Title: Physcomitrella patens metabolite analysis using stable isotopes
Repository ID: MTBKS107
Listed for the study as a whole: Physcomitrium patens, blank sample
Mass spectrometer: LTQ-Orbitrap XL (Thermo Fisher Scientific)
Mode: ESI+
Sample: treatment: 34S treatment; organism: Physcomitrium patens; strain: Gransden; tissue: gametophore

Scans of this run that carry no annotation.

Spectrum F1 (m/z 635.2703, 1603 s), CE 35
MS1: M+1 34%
#m/z,relative abundance
617.214,100
589.368,2
480.330,2
468.289,7

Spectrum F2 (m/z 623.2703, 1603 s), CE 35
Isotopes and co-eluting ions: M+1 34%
#m/z,relative abundance
606.150,100
588.189,10
578.444,5
487.084,2
469.286,5
468.361,2
461.304,4

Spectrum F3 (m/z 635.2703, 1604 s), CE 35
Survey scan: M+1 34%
#m/z,relative abundance
618.238,100
469.273,4

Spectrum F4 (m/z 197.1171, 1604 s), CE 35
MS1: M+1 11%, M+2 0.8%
#m/z,relative abundance
179.125,100
161.085,12
135.041,55
107.100,4

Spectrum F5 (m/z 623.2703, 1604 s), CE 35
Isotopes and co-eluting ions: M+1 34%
#m/z,relative abundance
606.235,27
605.240,100
588.200,4
587.164,9
578.319,3
577.257,6
486.159,3
469.227,2
468.110,8
460.222,7
442.331,2

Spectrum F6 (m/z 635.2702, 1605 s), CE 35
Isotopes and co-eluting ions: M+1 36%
#m/z,relative abundance
617.217,100
589.260,2
480.324,2
468.223,7

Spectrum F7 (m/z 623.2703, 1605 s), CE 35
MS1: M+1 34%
#m/z,relative abundance
606.129,100
588.361,7
587.760,3
578.278,6
487.209,2
469.274,5
468.142,3
461.232,5
460.201,2

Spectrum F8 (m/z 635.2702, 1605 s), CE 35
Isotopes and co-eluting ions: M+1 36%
#m/z,relative abundance
618.212,100
469.203,5

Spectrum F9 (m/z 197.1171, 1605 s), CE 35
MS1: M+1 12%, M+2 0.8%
#m/z,relative abundance
179.049,100
161.108,12
135.068,58
133.124,2
107.080,4

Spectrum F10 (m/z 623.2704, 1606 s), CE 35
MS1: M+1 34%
#m/z,relative abundance
606.209,31
605.227,100
588.193,3
587.188,10
578.260,3
577.241,7
486.075,3
469.125,3
468.162,9
460.245,7
442.261,2

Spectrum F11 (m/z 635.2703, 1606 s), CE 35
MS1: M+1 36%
#m/z,relative abundance
617.209,100
589.290,2
498.239,2
480.225,3
468.151,7

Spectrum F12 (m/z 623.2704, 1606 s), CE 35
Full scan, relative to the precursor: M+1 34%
#m/z,relative abundance
606.161,100
588.155,9
578.304,7
487.221,2
469.231,5
468.257,3
461.242,4
460.222,2
